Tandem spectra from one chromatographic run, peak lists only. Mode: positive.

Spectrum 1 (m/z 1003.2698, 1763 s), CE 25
120.842=4%
121.028=25%
257.068=4%
363.298=4%
376.324=5%
389.222=5%
402.207=6%
409.105=37%
467.359=4%
469.164=11%
479.544=5%
520.963=5%
660.713=4%
830.610=5%
897.951=4%
985.259=100%
986.275=8%

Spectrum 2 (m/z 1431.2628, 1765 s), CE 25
107.085=69%
109.101=69%
110.103=53%
121.102=59%
186.135=52%
229.052=55%
242.238=59%
293.031=50%
294.212=49%
336.171=45%
350.202=60%
788.140=52%
971.757=59%
1129.894=100%
1305.461=59%
1413.877=57%

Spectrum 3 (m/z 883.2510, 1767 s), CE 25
112.997=8%
121.028=66%
142.080=8%
213.053=59%
309.801=7%
338.848=7%
405.993=7%
428.057=7%
514.733=7%
672.342=7%
697.183=33%
762.574=7%
766.709=8%
775.624=8%
782.912=6%
789.195=10%
844.163=8%
883.251=100%

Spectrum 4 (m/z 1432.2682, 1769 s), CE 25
109.102=91%
113.961=65%
121.100=79%
128.061=53%
137.130=61%
149.133=100%
150.811=52%
161.201=54%
166.933=59%
171.073=58%
193.038=60%
255.859=51%
464.935=49%
630.477=48%
670.389=49%
713.506=54%
819.153=47%
841.726=47%
1196.965=50%
1233.060=53%

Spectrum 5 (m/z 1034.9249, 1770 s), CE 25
124.137=100%
315.836=89%
561.592=86%
623.284=78%
1005.937=77%

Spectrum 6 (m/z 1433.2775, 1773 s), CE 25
112.031=47%
118.920=51%
121.100=60%
126.892=46%
227.059=44%
279.863=54%
283.276=52%
520.867=41%
553.183=51%
571.999=48%
747.886=53%
842.229=62%
879.327=55%
973.104=51%
1106.671=66%
1129.913=100%
1154.012=52%

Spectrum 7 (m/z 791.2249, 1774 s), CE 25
110.081=5%
121.028=96%
213.054=69%
224.127=7%
356.312=6%
382.204=5%
475.882=6%
515.679=5%
530.264=7%
590.853=6%
636.461=6%
697.184=14%
773.228=8%
789.208=33%
791.224=100%

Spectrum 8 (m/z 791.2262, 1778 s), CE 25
121.028=84%
133.860=6%
197.059=7%
213.054=53%
214.056=6%
318.716=5%
339.256=5%
471.386=5%
540.938=5%
617.839=6%
697.178=13%
778.104=6%
789.206=27%
791.224=100%

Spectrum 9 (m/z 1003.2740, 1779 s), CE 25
104.912=4%
121.028=38%
173.942=5%
278.053=5%
305.091=5%
409.105=32%
427.111=6%
469.163=11%
502.594=5%
552.933=5%
715.116=5%
811.832=5%
985.260=100%

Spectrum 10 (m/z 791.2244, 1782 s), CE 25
121.028=98%
213.054=64%
227.073=6%
386.059=5%
528.021=5%
693.377=5%
697.177=15%
782.327=7%
789.208=35%
791.223=100%

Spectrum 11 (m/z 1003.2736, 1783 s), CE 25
108.040=5%
113.846=4%
119.082=5%
121.028=24%
154.183=4%
154.189=4%
193.896=4%
200.017=4%
256.796=5%
314.364=6%
330.163=4%
358.211=5%
405.006=5%
409.104=49%
469.166=7%
474.565=5%
549.677=5%
868.693=6%
972.074=5%
985.259=100%

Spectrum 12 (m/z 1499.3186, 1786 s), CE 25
102.988=74%
496.317=91%
608.583=79%
777.107=94%
842.091=87%
1077.057=71%
1106.618=100%
1300.133=96%
1471.415=85%

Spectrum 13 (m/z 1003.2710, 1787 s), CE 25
121.028=29%
153.806=6%
263.197=6%
297.008=5%
360.890=5%
409.104=40%
438.204=4%
629.772=5%
802.449=6%
946.636=5%
985.261=100%

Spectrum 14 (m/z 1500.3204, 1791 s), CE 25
108.408=72%
120.753=57%
224.902=55%
301.951=52%
386.936=52%
403.436=57%
457.447=54%
478.505=58%
530.079=53%
548.802=84%
835.119=64%
996.566=67%
1129.904=100%

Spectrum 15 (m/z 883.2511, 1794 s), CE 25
121.028=72%
213.054=78%
252.842=8%
260.738=8%
442.254=8%
697.180=29%
824.307=7%
883.248=100%

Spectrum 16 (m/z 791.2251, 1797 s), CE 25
121.028=90%
197.060=10%
213.054=70%
224.826=6%
227.775=5%
411.997=6%
509.124=6%
650.571=7%
662.701=7%
697.189=12%
789.204=33%
789.621=8%
791.224=100%

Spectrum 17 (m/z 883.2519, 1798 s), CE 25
121.028=69%
151.185=7%
213.054=75%
276.307=9%
312.281=7%
320.040=9%
521.484=9%
542.486=8%
583.662=8%
646.408=10%
697.183=31%
789.212=11%
883.249=100%

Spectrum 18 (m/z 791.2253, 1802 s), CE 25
121.028=92%
161.808=7%
185.142=5%
211.950=6%
213.054=78%
256.985=7%
313.168=7%
343.354=6%
381.324=6%
409.110=8%
529.993=6%
531.447=6%
594.822=7%
697.182=22%
706.046=6%
789.206=43%
791.224=100%

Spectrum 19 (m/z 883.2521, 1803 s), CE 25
121.028=79%
202.923=8%
213.053=64%
278.690=7%
303.023=7%
341.867=8%
405.415=7%
465.765=7%
697.184=35%
798.089=9%
883.248=100%

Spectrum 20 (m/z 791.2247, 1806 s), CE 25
121.028=76%
151.101=6%
163.018=6%
213.054=61%
227.758=6%
274.342=6%
318.244=5%
409.100=7%
442.775=6%
634.910=5%
697.192=15%
789.209=27%
791.223=100%

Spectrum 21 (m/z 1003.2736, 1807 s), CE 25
121.028=27%
147.157=3%
153.896=4%
230.008=4%
232.219=4%
242.778=4%
330.777=4%
338.852=4%
409.106=33%
463.528=4%
469.159=8%
471.163=4%
750.674=5%
817.880=4%
903.532=4%
985.258=100%
1001.288=5%

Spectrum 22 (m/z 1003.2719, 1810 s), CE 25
101.130=4%
120.072=4%
121.028=26%
176.148=4%
318.381=4%
381.032=4%
409.106=37%
413.172=4%
433.508=5%
469.164=10%
473.272=4%
666.088=4%
702.000=4%
727.837=4%
797.372=5%
859.135=5%
866.401=4%
920.358=4%
956.369=6%
985.260=100%
1001.283=6%

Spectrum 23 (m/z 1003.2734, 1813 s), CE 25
105.129=5%
106.050=5%
121.028=36%
157.084=4%
212.840=4%
235.048=5%
322.253=5%
342.731=5%
409.105=54%
469.159=12%
766.038=5%
859.072=5%
897.454=5%
985.259=100%

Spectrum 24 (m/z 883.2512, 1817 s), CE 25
106.880=7%
121.028=81%
179.113=7%
213.054=68%
295.732=6%
318.087=7%
454.011=6%
483.565=7%
500.348=6%
621.273=9%
697.180=31%
810.817=8%
883.249=100%

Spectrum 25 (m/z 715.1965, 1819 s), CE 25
121.028=100%
140.936=6%
197.890=6%
207.053=6%
249.247=6%
283.790=7%
293.710=8%
377.853=8%
428.834=6%
504.240=7%
681.806=9%
697.182=96%
709.729=7%

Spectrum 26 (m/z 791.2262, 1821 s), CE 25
121.028=89%
128.123=6%
131.939=6%
171.902=6%
197.060=8%
200.036=6%
208.177=6%
213.054=57%
214.983=6%
224.119=5%
246.801=6%
318.870=6%
338.295=6%
434.953=6%
481.058=7%
697.190=14%
789.208=29%
791.223=100%

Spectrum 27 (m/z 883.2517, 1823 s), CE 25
121.028=94%
213.054=81%
218.059=8%
249.181=9%
345.751=8%
359.686=9%
445.330=8%
458.111=10%
628.383=9%
697.179=31%
708.022=11%
728.932=9%
788.071=9%
789.209=12%
883.248=100%

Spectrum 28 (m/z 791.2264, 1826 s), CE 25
121.028=76%
213.053=73%
243.963=6%
245.041=6%
269.005=6%
309.725=6%
409.105=7%
503.664=5%
627.685=5%
697.181=21%
751.101=6%
760.654=5%
768.613=5%
787.281=5%
789.210=30%
791.224=100%

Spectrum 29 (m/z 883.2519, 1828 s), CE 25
121.028=61%
124.988=6%
213.054=61%
325.087=7%
394.806=6%
468.149=7%
660.590=8%
697.186=19%
766.718=7%
789.212=8%
883.249=100%

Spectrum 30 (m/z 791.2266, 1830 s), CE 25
121.028=100%
213.053=71%
243.090=8%
247.072=6%
264.301=7%
342.987=7%
424.007=7%
515.466=8%
606.603=7%
669.452=8%
697.186=15%
750.294=9%
789.206=26%
791.224=99%

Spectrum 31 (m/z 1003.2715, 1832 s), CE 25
108.949=7%
121.028=38%
229.161=6%
371.894=8%
409.105=48%
454.504=7%
455.031=7%
469.163=13%
601.385=6%
675.114=7%
683.179=6%
736.003=7%
985.260=100%
989.413=7%

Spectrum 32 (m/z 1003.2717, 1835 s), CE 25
121.028=26%
207.828=6%
258.025=6%
268.176=6%
311.747=6%
376.653=5%
409.104=49%
413.665=6%
579.579=8%
642.307=6%
725.658=6%
985.260=100%

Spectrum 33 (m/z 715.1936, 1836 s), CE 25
121.028=78%
168.034=7%
184.975=7%
186.891=6%
216.001=7%
305.293=7%
325.283=6%
432.196=6%
457.817=7%
508.795=6%
697.183=100%
713.223=10%

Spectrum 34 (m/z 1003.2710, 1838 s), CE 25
103.084=7%
121.028=21%
232.781=8%
345.953=10%
347.683=7%
409.105=37%
469.162=13%
483.884=7%
485.330=9%
567.764=8%
618.058=8%
767.354=7%
985.257=100%

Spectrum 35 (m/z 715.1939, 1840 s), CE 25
121.028=86%
126.152=9%
160.921=7%
161.828=8%
176.218=7%
212.945=7%
214.176=7%
269.854=8%
369.337=8%
447.228=9%
570.388=8%
659.839=9%
688.691=9%
697.183=100%

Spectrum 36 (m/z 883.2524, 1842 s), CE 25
120.054=12%
121.028=76%
136.977=13%
157.162=10%
168.216=9%
171.901=10%
213.054=56%
351.735=10%
432.057=11%
538.309=10%
697.182=31%
729.139=11%
763.238=12%
830.387=9%
883.247=100%

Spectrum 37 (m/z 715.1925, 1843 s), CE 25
121.028=100%
176.130=9%
201.238=11%
215.015=12%
234.098=14%
290.930=9%
306.099=14%
306.707=11%
388.873=9%
402.431=10%
484.484=12%
555.805=10%
557.692=11%
678.341=10%
684.462=11%
697.183=92%

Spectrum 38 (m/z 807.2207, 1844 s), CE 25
130.840=9%
136.883=10%
213.054=100%
261.007=12%
262.838=12%
263.034=12%
284.767=11%
301.312=11%
370.669=11%
409.844=12%
477.702=15%
530.774=14%
582.451=13%
789.207=85%

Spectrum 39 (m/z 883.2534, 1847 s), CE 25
121.028=96%
213.054=87%
239.134=14%
655.235=15%
697.176=32%
707.097=17%
776.269=14%
883.248=100%

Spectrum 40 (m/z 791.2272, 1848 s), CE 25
115.032=9%
121.028=71%
148.052=10%
149.934=10%
189.938=9%
213.054=48%
316.944=8%
324.652=11%
359.726=9%
369.080=9%
429.341=10%
559.659=13%
575.218=10%
598.472=11%
697.199=13%
789.205=19%
791.223=100%

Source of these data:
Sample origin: Hevea brasiliensis
Mass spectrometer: Thermo LTQ XL
Sample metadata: method: positive mode, reversed phase C18; material: latex; strain: RRIM 600; chromatography: Reversed phase; CERI L-column3 C18 Metal-Free column (100 x 2mm, 2µm); sample source: Latex; species: H. brasiliensis RRIM 600
Study: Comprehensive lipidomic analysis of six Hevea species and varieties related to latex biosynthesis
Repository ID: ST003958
